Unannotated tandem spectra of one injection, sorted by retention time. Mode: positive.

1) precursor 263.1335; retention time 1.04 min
strong (>30%): 131.061 132.069 173.070 199.125 227.121 245.131
medium (5-30%): 133.076 145.080 183.095 191.086

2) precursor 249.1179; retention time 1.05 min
strong (>30%): 131.060 132.066 145.077 170.083 173.071 185.109 187.123 213.105 231.114
medium (5-30%): 171.092

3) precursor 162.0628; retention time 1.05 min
strong (>30%): 117.044 132.069 144.057
medium (5-30%): 102.034 130.043 131.059 133.072 145.074 146.091 162.065

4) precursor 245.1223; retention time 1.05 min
strong (>30%): 131.063 132.068 145.079 146.085 169.075 183.094 187.091 199.122 227.118 229.103

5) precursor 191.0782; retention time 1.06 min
strong (>30%): 131.061 132.068
medium (5-30%): 104.049 119.061 145.077 173.108 189.101 191.082
weak (<5%): 146.081

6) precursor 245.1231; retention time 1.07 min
strong (>30%): 119.057 131.953 132.069 145.075 159.094 161.047 183.090 184.096 187.090 227.117

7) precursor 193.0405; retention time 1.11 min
strong (>30%): 131.062 132.067 173.108
medium (5-30%): 104.048 132.957 145.042 145.076 157.076 158.083 174.114

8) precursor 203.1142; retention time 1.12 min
strong (>30%): 131.059 132.069 133.078 145.077 159.093 187.087
medium (5-30%): 119.061 146.085 185.109 188.090

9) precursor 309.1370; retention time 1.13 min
strong (>30%): 145.078 171.092 172.101 173.106 183.088 191.076 227.121 255.113 273.125 291.130

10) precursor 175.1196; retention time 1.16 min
strong (>30%): 131.061 132.069 133.076 159.094
medium (5-30%): 98.977 119.060 145.077 145.100 146.086 173.111

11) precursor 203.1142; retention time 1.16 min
strong (>30%): 132.067 133.076 159.092 187.092
medium (5-30%): 119.058 126.984 131.058 145.002 145.075 158.852

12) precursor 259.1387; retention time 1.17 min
strong (>30%): 98.975 132.961 161.073
medium (5-30%): 109.075 132.070 145.079 155.979 158.997 213.102 241.135

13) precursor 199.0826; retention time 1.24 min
strong (>30%): 156.104 184.099
medium (5-30%): 98.973 116.988 126.972 134.956 156.072 169.074 171.093 199.085

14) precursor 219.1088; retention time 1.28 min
strong (>30%): 119.061 132.068 133.076 159.093 160.101
medium (5-30%): 131.060 145.077 158.095 171.092 199.086

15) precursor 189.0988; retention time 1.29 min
strong (>30%): 159.093
medium (5-30%): 119.060 131.061 132.067 160.095
weak (<5%): 145.077 157.078

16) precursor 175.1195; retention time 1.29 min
strong (>30%): 132.068
medium (5-30%): 92.054 98.975 119.062 131.061 133.074 145.078 159.094 161.101 173.110

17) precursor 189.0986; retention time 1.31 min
strong (>30%): 159.094
medium (5-30%): 92.049 119.062 131.060 132.070 145.075 157.080 158.083 160.095 171.096

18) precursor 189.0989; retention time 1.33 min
strong (>30%): 131.060 159.093
medium (5-30%): 119.060 132.069 144.071 156.070 157.079 160.097 171.094 172.096

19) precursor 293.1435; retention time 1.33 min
strong (>30%): 229.136 257.130 275.142
medium (5-30%): 131.062 132.068 145.077 183.093 230.138 239.119 258.133

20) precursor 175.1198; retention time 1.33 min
strong (>30%): 131.060 132.068
medium (5-30%): 98.974 119.067 131.091 132.957 133.073 145.078 159.091 173.108

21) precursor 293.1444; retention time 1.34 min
strong (>30%): 229.136 257.131
medium (5-30%): 131.061 132.068 145.077 159.056 183.093 197.109 258.134 275.142

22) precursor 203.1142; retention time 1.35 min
strong (>30%): 145.077 146.082
medium (5-30%): 119.059 120.063 147.086 159.089 203.118
weak (<5%): 145.011 170.083 188.094

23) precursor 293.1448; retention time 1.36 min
strong (>30%): 145.077 229.136 257.130 275.140
medium (5-30%): 131.061 132.068 159.056 183.093 197.109 258.134

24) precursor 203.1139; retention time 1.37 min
strong (>30%): 145.077
medium (5-30%): 119.067 144.015 145.020 146.081 158.080 159.093 163.023 187.086 187.121

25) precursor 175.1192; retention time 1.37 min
strong (>30%): 131.061 132.068 159.093
medium (5-30%): 98.975 119.061 120.066 133.069 145.078 158.082 173.113

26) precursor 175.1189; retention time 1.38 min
strong (>30%): 131.060 132.068 145.076
medium (5-30%): 57.050 98.975 129.054 132.957 133.074 159.090 160.093

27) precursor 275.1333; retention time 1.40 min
strong (>30%): 109.065 131.062 132.068 133.075 145.076 159.092 183.092 199.124 241.135 259.145

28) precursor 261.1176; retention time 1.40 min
strong (>30%): 98.974 131.061 132.068 133.076 183.092 197.108 199.124 215.116 225.103 243.111

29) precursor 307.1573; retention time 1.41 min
strong (>30%): 132.066 145.078 147.091 183.093 198.115 229.100 271.145 289.155
medium (5-30%): 135.077 172.103

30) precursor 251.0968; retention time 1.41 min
strong (>30%): 131.062 145.077
medium (5-30%): 132.953 139.026 167.918 185.109 203.117 213.106 232.126 233.131

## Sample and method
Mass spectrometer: impact
Study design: Marine sea surface water and sea spray aerosol samples were collected over a period of weeks in a mesocosm-type study (CAICE). Surface water was extracted on C18 or carbon (CARB) solid-phase filters and compared with aerosol samples by LC-MS.
Method: injection 5 uL
Extract: aerosol headspace collection
Material: sea spray aerosol
Dataset: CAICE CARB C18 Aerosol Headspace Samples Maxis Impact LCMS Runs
